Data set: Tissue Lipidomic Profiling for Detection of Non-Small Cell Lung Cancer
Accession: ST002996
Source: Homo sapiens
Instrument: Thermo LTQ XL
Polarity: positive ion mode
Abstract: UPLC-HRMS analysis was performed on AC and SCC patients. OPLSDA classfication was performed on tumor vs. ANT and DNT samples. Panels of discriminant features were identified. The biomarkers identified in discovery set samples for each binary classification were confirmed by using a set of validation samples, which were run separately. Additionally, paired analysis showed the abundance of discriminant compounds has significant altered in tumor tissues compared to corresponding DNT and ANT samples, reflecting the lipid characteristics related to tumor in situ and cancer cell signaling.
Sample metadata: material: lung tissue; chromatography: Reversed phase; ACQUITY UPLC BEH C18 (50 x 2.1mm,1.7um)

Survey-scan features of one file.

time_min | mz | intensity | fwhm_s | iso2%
10.65 | 565.5597 | 4.5e6 | 29 | -
10.65 | 592.5594 | 3.7e6 | 6 | -
10.65 | 795.5972 | 3.1e6 | 15 | -
10.70 | 719.5689 | 4.4e6 | 52 | -
10.70 | 750.5336 | 3.5e6 | 12 | -
10.70 | 785.5819 | 3.0e6 | 34 | -
10.76 | 798.5819 | 2.6e6 | 9 | -
10.78 | 826.6477 | 4.5e6 | 15 | -
10.82 | 822.5899 | 4.8e6 | 23 | -
10.84 | 662.5632 | 4.8e6 | 14 | -
10.84 | 825.6760 | 3.5e6 | 5 | -
10.88 | 737.5693 | 4.2e6 | 22 | -
10.90 | 339.3418 | 4.3e6 | 27 | -
10.94 | 850.6557 | 3.4e6 | 19 | -
10.96 | 756.5759 | 3.3e6 | 40 | -
10.96 | 900.6722 | 2.9e6 | 18 | -
10.96 | 725.5224 | 2.4e6 | 8 | -
10.98 | 866.6512 | 4.0e6 | 18 | -
10.98 | 808.6551 | 3.5e6 | 18 | -
11.00 | 823.6302 | 3.0e6 | 19 | -
11.02 | 798.5880 | 3.1e6 | 25 | -
11.02 | 644.5899 | 2.9e6 | 12 | -
11.02 | 548.5338 | 2.2e6 | 8 | -
11.06 | 876.6722 | 2.9e6 | 9 | -
11.10 | 732.6011 | 3.0e6 | 13 | -
11.15 | 768.5778 | 4.6e6 | 58 | -
11.15 | 779.5687 | 3.9e6 | 7 | -
11.23 | 802.6676 | 3.5e6 | 9 | -
11.23 | 813.6107 | 2.9e6 | 11 | -
11.25 | 737.5697 | 3.0e6 | 5 | -
11.27 | 744.5806 | 4.0e6 | 15 | -
11.31 | 871.6142 | 2.4e6 | 7 | -
11.33 | 566.5443 | 3.3e6 | 43 | -
11.39 | 724.5191 | 4.1e6 | 50 | -
11.47 | 866.6528 | 4.5e6 | 31 | -
11.47 | 520.5037 | 3.8e6 | 5 | -
11.55 | 761.2117 | 3.1e6 | 24 | -
11.55 | 838.6209 | 2.7e6 | 8 | -
11.57 | 737.5708 | 3.0e6 | 25 | -
11.65 | 751.6216 | 3.9e6 | 17 | -
11.67 | 606.5464 | 3.3e6 | 11 | -
11.69 | 792.5561 | 3.2e6 | 26 | -
11.71 | 646.5408 | 4.3e6 | 15 | -
11.73 | 719.5690 | 4.3e6 | 14 | -
11.73 | 762.6447 | 3.2e6 | 21 | -
11.75 | 773.6144 | 3.1e6 | 21 | -
11.75 | 683.4937 | 2.8e6 | 7 | -
11.75 | 124.9982 | 1.9e6 | 10 | -
11.76 | 833.6898 | 4.2e6 | 12 | -
11.76 | 787.6524 | 3.7e6 | 15 | -
11.79 | 520.5027 | 3.3e6 | 15 | -
11.81 | 729.5536 | 4.0e6 | 26 | -
11.81 | 768.5792 | 3.9e6 | 7 | -
11.82 | 751.6224 | 2.3e6 | 7 | -
11.86 | 797.6151 | 3.9e6 | 15 | -
11.86 | 718.5309 | 2.7e6 | 11 | -
11.88 | 806.6722 | 4.9e6 | 11 | -
11.90 | 617.5048 | 4.8e6 | 19 | -
11.92 | 815.6258 | 4.1e6 | 32 | -
11.94 | 603.5283 | 2.2e6 | 8 | -
12.00 | 798.5901 | 2.8e6 | 14 | -
12.04 | 825.6793 | 3.8e6 | 12 | -
12.04 | 1135.7779 | 3.6e6 | 14 | -
12.04 | 406.3253 | 3.0e6 | 17 | -
12.06 | 866.6536 | 3.0e6 | 9 | -
12.08 | 756.5448 | 3.2e6 | 15 | -
12.10 | 778.5672 | 3.2e6 | 11 | -
12.12 | 339.2858 | 4.2e6 | 34 | -
12.12 | 683.4948 | 3.1e6 | 12 | -
12.12 | 617.5048 | 2.7e6 | 9 | -
12.18 | 832.6125 | 4.3e6 | 19 | -
12.20 | 339.3417 | 4.8e6 | 27 | -
12.26 | 643.5205 | 4.5e6 | 25 | -
12.34 | 845.5993 | 3.7e6 | 8 | -
12.48 | 706.5654 | 2.9e6 | 13 | -
12.54 | 203.4157 | 3.4e6 | 22 | -
12.67 | 973.7244 | 4.9e6 | 50 | -
12.69 | 159.0397 | 2.6e6 | 24 | -
12.75 | 810.5899 | 3.1e6 | 10 | -
12.77 | 595.5777 | 3.3e6 | 12 | -
12.79 | 791.6691 | 3.5e6 | 16 | -
12.86 | 946.7067 | 3.8e6 | 12 | -
12.92 | 630.6052 | 3.2e6 | 40 | -
12.94 | 787.5963 | 4.1e6 | 8 | -
12.94 | 812.6613 | 3.3e6 | 13 | -
13.22 | 756.5804 | 4.5e6 | 18 | -
13.24 | 733.5849 | 3.4e6 | 9 | -
13.26 | 736.5664 | 3.9e6 | 32 | -
13.26 | 203.4157 | 1.9e6 | 15 | -
13.28 | 810.5898 | 5.0e6 | 21 | -
13.30 | 868.6678 | 4.5e6 | 13 | -
13.30 | 850.6573 | 3.7e6 | 9 | -
13.30 | 368.4204 | 2.2e6 | 12 | -
13.36 | 748.5753 | 3.6e6 | 13 | -
13.38 | 662.5636 | 5.0e6 | 45 | -
13.38 | 744.5790 | 3.5e6 | 11 | -
13.39 | 384.3425 | 4.7e6 | 11 | -
13.39 | 818.5801 | 4.1e6 | 23 | -
13.39 | 774.6253 | 4.0e6 | 37 | -
13.39 | 604.5951 | 3.5e6 | 8 | -
